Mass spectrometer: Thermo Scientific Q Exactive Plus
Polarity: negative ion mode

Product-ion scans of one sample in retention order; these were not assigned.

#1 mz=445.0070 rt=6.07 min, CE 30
160.9220 = 6 | 361.0283 = 7 | 376.2020 = 7 | 399.0015 = 100 | 413.5058 = 8

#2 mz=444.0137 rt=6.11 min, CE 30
247.1382 = 8 | 298.7102 = 9 | 361.0296 = 12 | 362.0341 = 10 | 398.0071 = 100 | 399.0015 = 79

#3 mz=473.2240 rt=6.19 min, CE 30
78.9588 = 81 | 83.7965 = 68 | 95.9285 = 78 | 118.8210 = 68 | 138.3172 = 79 | 402.5404 = 100

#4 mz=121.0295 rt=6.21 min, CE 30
56.9623 = 92 | 72.8482 = 93 | 97.4379 = 100 | 102.6632 = 95 | 116.5422 = 90

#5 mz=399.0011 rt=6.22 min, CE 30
52.9403 = 2 | 79.8903 = 3 | 182.7921 = 3 | 361.0283 = 10 | 363.0255 = 9 | 399.0017 = 100

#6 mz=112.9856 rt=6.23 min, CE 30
60.5216 = 100 | 72.0789 = 99 | 95.4158 = 99

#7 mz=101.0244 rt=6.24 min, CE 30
50.1971 = 100

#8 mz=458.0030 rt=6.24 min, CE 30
61.9884 = 100 | 458.0025 = 2

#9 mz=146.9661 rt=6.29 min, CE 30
61.9884 = 100 | 87.9254 = 9 | 102.9486 = 22 | 123.9466 = 11

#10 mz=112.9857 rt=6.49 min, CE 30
58.1599 = 87 | 80.2310 = 100 | 93.2923 = 82

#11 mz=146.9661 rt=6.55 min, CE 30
58.9590 = 3 | 61.9884 = 100 | 87.9251 = 4 | 90.9348 = 3 | 102.9487 = 17 | 123.9463 = 3

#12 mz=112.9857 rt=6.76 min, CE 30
51.3274 = 100 | 60.4157 = 86 | 63.0841 = 80 | 84.2201 = 87 | 90.2327 = 98

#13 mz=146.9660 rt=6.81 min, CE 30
61.9884 = 100 | 87.9252 = 4 | 102.9490 = 9 | 123.9469 = 2 | 136.1027 = 2 | 146.9660 = 2

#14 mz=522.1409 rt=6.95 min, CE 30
64.9525 = 21 | 67.8897 = 17 | 74.0068 = 4 | 107.9946 = 5 | 116.0174 = 12 | 120.0123 = 17 | 144.0483 = 6 | 162.0232 = 4 | 176.0207 = 4 | 180.1031 = 4 | 238.0901 = 9 | 240.1069 = 6 | 272.0782 = 100 | 273.0819 = 5 | 274.0942 = 11 | 361.1272 = 8 | 393.0989 = 24 | 522.1408 = 93

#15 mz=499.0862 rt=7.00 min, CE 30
102.1381 = 3 | 128.8762 = 4 | 171.8124 = 4 | 283.0616 = 27 | 311.0562 = 83 | 312.0597 = 6 | 341.0674 = 10 | 431.0979 = 100 | 432.1013 = 8 | 462.0806 = 4

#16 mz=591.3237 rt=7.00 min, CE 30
66.4790 = 76 | 70.6260 = 100 | 81.3206 = 85 | 128.7338 = 82 | 152.3123 = 76 | 406.9434 = 86

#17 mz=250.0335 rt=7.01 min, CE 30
59.9154 = 2 | 61.9883 = 100 | 70.9410 = 2 | 109.1266 = 2 | 147.0450 = 13 | 148.0524 = 4 | 165.0554 = 39 | 192.0428 = 4 | 207.0665 = 8 | 237.8745 = 2 | 250.0337 = 11

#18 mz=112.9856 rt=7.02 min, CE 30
52.1251 = 69 | 63.1092 = 73 | 72.0647 = 100

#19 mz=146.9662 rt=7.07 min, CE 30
56.0287 = 2 | 58.9584 = 2 | 61.9884 = 100 | 87.9249 = 3 | 90.9332 = 2 | 102.9487 = 11 | 123.9461 = 3

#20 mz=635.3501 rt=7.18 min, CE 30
61.9883 = 100 | 72.0522 = 23 | 158.9650 = 29 | 544.6140 = 26

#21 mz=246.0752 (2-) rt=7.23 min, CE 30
56.4874 = 2 | 61.9882 = 4 | 69.2225 = 6 | 84.0607 = 2 | 96.0336 = 2 | 96.9600 = 70 | 111.1504 = 2 | 157.2155 = 2 | 162.8389 = 4 | 207.2587 = 2 | 213.5973 = 2 | 237.5120 = 2 | 246.0750 = 100 | 347.4946 = 2 | 395.1905 = 12

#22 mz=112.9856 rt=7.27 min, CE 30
54.6017 = 97 | 65.7471 = 92 | 78.8121 = 99 | 105.2957 = 100

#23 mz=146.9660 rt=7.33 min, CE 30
58.9589 = 2 | 61.9884 = 100 | 73.9782 = 2 | 87.9254 = 6 | 102.9486 = 15 | 116.9780 = 2 | 123.9461 = 4

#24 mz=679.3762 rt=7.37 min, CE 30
61.9882 = 100 | 91.0019 = 17 | 95.0914 = 17 | 95.9179 = 18 | 208.9055 = 15 | 249.1780 = 17 | 288.1304 = 19

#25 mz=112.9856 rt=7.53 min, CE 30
75.7963 = 88 | 102.1490 = 100 | 107.5904 = 88

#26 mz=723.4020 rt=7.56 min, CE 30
57.2715 = 14 | 60.7998 = 14 | 61.9883 = 100 | 68.4808 = 62 | 96.5678 = 13 | 97.4410 = 35 | 99.1203 = 14 | 180.7892 = 18

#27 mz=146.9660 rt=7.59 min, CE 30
61.9884 = 100 | 82.9906 = 2 | 87.9252 = 6 | 102.9487 = 13 | 123.9464 = 2 | 126.0361 = 2 | 126.0461 = 2 | 146.9657 = 2

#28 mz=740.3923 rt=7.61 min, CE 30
61.9883 = 100 | 668.8950 = 1

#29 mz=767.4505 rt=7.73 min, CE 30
61.9883 = 100 | 172.1623 = 20 | 311.9143 = 15 | 345.1612 = 19 | 492.4677 = 18 | 517.5767 = 18

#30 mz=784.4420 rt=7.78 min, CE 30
61.9883 = 100
